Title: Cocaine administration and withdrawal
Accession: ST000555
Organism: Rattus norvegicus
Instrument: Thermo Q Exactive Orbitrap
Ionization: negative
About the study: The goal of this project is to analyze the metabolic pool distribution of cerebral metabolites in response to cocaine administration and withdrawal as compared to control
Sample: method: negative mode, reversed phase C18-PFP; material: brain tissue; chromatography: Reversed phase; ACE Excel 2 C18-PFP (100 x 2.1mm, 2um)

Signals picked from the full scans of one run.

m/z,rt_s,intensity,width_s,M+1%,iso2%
580.2,146,2.0e4,2,37,-
493.0,146,8.3e3,2,-,-
253.2,146,6.0e3,7,-,-
523.0,147,7.3e3,4,-,-
275.1,147,2.0e4,2,-,-
549.2,147,6.1e3,2,-,-
222.1,148,1.8e4,2,23,-
227.2,148,8.0e3,3,-,-
578.2,148,6.9e3,2,-,-
457.2,148,5.8e3,5,-,-
446.2,148,1.2e4,2,40,-
468.1,148,8.9e3,2,32,26
206.1,148,8.6e3,2,-,-
351.2,148,6.4e3,2,-,-
284.2,148,6.2e3,2,-,-
378.3,148,5.8e3,2,-,-
914.7,148,5.5e3,4,-,-
417.3,149,1.1e4,3,42,-
916.3,149,5.6e3,4,86,-
657.3,149,7.3e3,5,-,-
658.2,149,6.6e3,3,64,-
410.1,149,6.2e3,3,-,-
279.2,150,9.6e3,2,-,-
931.6,150,7.7e3,4,29,-
915.6,150,5.7e3,5,-,-
380.1,150,1.6e4,2,25,18
884.5,150,1.6e4,4,-,-
450.2,150,8.2e3,2,33,-
280.1,150,6.1e3,3,-,-
245.1,151,1.5e4,2,-,-
912.3,151,1.0e4,3,65,30
913.1,151,1.0e4,3,30,-
405.0,151,9.4e3,4,27,-
884.2,151,8.8e3,5,-,-
126.1,151,1.5e4,2,15,-
885.2,151,1.1e4,6,40,-
856.6,151,6.6e3,6,-,-
822.7,151,1.6e4,2,-,-
953.9,151,1.1e4,2,52,-
240.1,151,5.5e3,2,-,-
221.1,152,6.9e3,3,-,-
578.1,152,1.2e4,2,31,-
214.1,152,7.8e3,3,-,-
549.3,152,6.7e3,2,-,-
226.2,153,9.0e3,16,-,-
963.7,153,5.7e3,3,-,-
427.3,153,7.9e3,2,-,-
576.2,154,2.7e4,5,-,-
389.2,154,1.2e4,2,22,-
751.9,154,9.8e3,3,27,-
598.2,154,5.5e3,2,-,-
215.1,154,2.1e4,2,15,-
265.1,154,8.7e3,2,-,-
115.0,154,7.5e3,18,-,-
989.6,154,5.6e3,3,-,-
372.1,155,1.3e4,3,-,-
729.0,155,9.8e3,1,22,-
259.1,155,7.6e3,3,-,-
373.2,155,7.2e3,3,-,-
454.0,155,5.5e3,5,-,-
512.1,155,8.1e3,4,-,-
829.0,156,1.4e4,3,61,23
577.2,156,7.8e3,4,-,-
478.2,156,5.9e3,5,-,-
436.2,156,2.0e4,4,27,-
851.2,156,1.0e4,3,69,-
592.4,156,6.9e3,3,44,-
873.2,156,6.6e3,3,49,-
271.2,157,1.4e4,3,-,-
214.1,157,6.9e3,3,-,-
858.3,157,1.3e4,3,65,-
500.4,157,8.4e3,2,-,-
275.2,158,2.2e4,2,21,-
751.0,158,1.7e4,7,-,-
288.1,158,1.6e4,2,14,-
123.0,158,7.0e3,2,-,-
803.8,158,6.7e3,2,-,-
755.6,158,3.0e4,3,9,-
194.1,158,2.2e4,2,-,-
411.1,158,1.2e4,2,35,-
751.5,158,1.1e4,3,-,-
767.0,158,5.6e3,4,-,-
503.2,159,6.8e3,3,-,-
756.2,159,6.7e3,3,-,-
424.1,160,3.5e4,6,24,-
973.2,160,6.1e3,4,-,-
886.4,160,5.8e3,4,50,-
444.1,160,1.3e4,5,-,-
334.2,160,7.4e3,5,-,-
342.3,160,5.8e3,2,-,-
472.7,161,1.2e4,5,-,-
271.2,161,9.1e3,2,24,-
570.6,161,8.1e3,2,-,-
562.2,161,1.4e4,2,36,-
399.3,161,5.7e3,2,-,-
286.2,162,9.3e3,3,-,-
373.2,162,5.5e3,2,-,-
471.4,162,9.7e3,2,-,-
951.8,162,8.8e3,2,-,-
522.2,162,8.2e3,3,-,-
